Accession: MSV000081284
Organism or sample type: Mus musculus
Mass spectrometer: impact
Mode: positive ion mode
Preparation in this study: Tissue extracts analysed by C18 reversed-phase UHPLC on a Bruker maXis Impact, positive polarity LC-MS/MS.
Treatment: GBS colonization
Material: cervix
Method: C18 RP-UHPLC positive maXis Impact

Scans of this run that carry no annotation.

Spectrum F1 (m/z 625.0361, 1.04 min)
strong (>30%): 622.0291
medium (5-30%): 623.0320 540.0051
weak (<5%): 477.9876 558.0157

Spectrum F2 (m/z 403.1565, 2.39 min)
strong (>30%): 403.1571
medium (5-30%): 202.1068
weak (<5%): 123.1162

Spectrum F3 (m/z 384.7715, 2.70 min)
strong (>30%): 102.0925 202.1062
medium (5-30%): 123.1160 284.1855 145.0501 128.1077 331.2178 84.0821 103.0933 124.1197 324.2162
weak (<5%): 313.2040

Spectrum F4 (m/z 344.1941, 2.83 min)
strong (>30%): 344.1930
medium (5-30%): 202.1065 123.1188 203.1122 145.0505
weak (<5%): 143.0958

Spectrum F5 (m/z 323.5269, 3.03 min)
strong (>30%): 202.1060 145.0496
medium (5-30%): 123.1156 81.0714 102.0906 203.1100 162.0755 143.0959 228.1212 124.1236
weak (<5%): 101.0254 99.0469 84.0821 82.0737

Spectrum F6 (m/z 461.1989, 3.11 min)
strong (>30%): 461.1997 459.1833
weak (<5%): 246.1305 370.8865 102.0925

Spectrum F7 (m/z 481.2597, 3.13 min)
strong (>30%): 481.2611
medium (5-30%): 479.2557 86.0969 129.1026 202.1066
weak (<5%): 123.1201

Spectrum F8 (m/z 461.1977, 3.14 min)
strong (>30%): 461.1989
medium (5-30%): 459.1860 102.0898

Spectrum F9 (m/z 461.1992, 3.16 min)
strong (>30%): 461.1987
medium (5-30%): 459.1825

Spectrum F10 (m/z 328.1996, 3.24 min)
strong (>30%): 202.1072 145.0490 123.1176
medium (5-30%): 99.0441 159.0653 216.1220 81.0719 102.0902 143.0933 101.0257 203.1099 245.1468 79.0571 184.1302 228.1187 324.2142
weak (<5%): 95.0856 217.1270

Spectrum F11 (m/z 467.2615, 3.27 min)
strong (>30%): 467.2617 382.2074
medium (5-30%): 191.1234
weak (<5%): 383.2172

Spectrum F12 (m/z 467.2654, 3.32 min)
strong (>30%): 467.2622
medium (5-30%): 465.2313 382.2059
weak (<5%): 202.1119 129.1015 383.1998

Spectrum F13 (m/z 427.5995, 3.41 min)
strong (>30%): 216.1217 159.0643
medium (5-30%): 123.1158 202.1055 217.1232 242.1373 115.0386 102.0911
weak (<5%): 84.0810 99.0443 81.0723 145.0490 176.0917

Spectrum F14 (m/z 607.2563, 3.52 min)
strong (>30%): 607.2567
weak (<5%): 511.1877

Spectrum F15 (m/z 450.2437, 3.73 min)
strong (>30%): 450.2452
medium (5-30%): 447.2339 447.7399 448.2383 89.0609
weak (<5%): 177.1109 156.0915 277.0980 131.0709 155.0690 133.0889 202.1062 370.8846 178.1144

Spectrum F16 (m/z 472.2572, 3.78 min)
strong (>30%): 472.2551
medium (5-30%): 469.2500 469.7505 177.1127 89.0621 102.0927 133.0865 470.2514
weak (<5%): 403.1888 155.0703 144.0749 251.0766 447.7274

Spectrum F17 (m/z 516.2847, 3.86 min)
strong (>30%): 516.2839
medium (5-30%): 513.2782 89.0605 513.7869 514.2792 513.7540
weak (<5%): 245.1500 133.0863 144.0759

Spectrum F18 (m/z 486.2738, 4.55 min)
strong (>30%): 486.2734
medium (5-30%): 446.8661 368.8815 202.1076 428.8556 278.1253
weak (<5%): 121.0507 216.1265

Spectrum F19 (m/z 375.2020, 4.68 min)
strong (>30%): 375.2041
medium (5-30%): 373.1902
weak (<5%): 121.0496 331.2144

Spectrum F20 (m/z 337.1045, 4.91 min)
strong (>30%): 226.1533
medium (5-30%): 166.1304 116.0712 154.1325 337.1036 153.1234

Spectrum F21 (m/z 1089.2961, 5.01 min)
strong (>30%): 567.2038 258.1442 120.0804 426.2358
medium (5-30%): 549.1968 1039.5447 698.2496 568.2068 129.1021 136.0753 385.1385 355.1216 812.4124 213.0856 169.0960 270.1083 554.3335 683.3653 86.0983 329.1794 813.4200 230.1131 1040.5482 259.1483 155.0735 240.1328 183.0744 913.3300

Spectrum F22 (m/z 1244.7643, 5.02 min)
strong (>30%): 567.2048 258.1442 120.0808
medium (5-30%): 568.2083 549.1919 355.1244 698.2449 426.2338 270.1058 812.4161 385.1344 213.0857 554.3276 1039.5479 683.3721 129.1023 1170.5938 699.2466 913.3391 925.5009 298.1023 813.4230 169.0963 359.1711 230.1111 1040.5461 895.3271 406.1732

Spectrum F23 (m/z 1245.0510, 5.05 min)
strong (>30%): 567.2032 258.1442 120.0808
medium (5-30%): 385.1348 568.2080 698.2458 426.2338 549.1956 355.1222 270.1060 812.4168 213.0880 298.1020 1170.5867 129.1025 1039.5481 201.1232 826.3093 554.3285 136.0759 683.3681 699.2450 86.0994 230.1119 813.4157 895.3243 259.1467 925.4942

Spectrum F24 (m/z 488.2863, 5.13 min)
strong (>30%): 488.2877
medium (5-30%): 403.2304 202.1038
weak (<5%): 446.8541

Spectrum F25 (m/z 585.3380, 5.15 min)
strong (>30%): 216.1216
medium (5-30%): 585.3386 558.0150 202.1073 371.2188 123.1172 159.0650 217.1286 372.2203 324.2195

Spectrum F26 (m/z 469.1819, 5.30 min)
strong (>30%): 469.1838
medium (5-30%): 133.0654
weak (<5%): 202.1058 317.0523

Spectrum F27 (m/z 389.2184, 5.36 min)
strong (>30%): 389.2191
weak (<5%): 297.4884 202.1066

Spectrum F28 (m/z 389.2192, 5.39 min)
strong (>30%): 389.2195
medium (5-30%): 229.1075
weak (<5%): 231.1199

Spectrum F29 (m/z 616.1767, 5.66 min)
strong (>30%): 616.1770
medium (5-30%): 557.1614 558.1695 540.0037 614.1821 558.0097 475.9925
weak (<5%): 477.9883 455.9901 393.9727 555.1668 415.9698 559.1782 351.9594 331.9522 413.9783 285.9492 498.1519

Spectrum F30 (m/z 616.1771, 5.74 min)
strong (>30%): 616.1771 557.1637
medium (5-30%): 558.1665 614.1827
weak (<5%): 555.1700 559.1686 498.1511
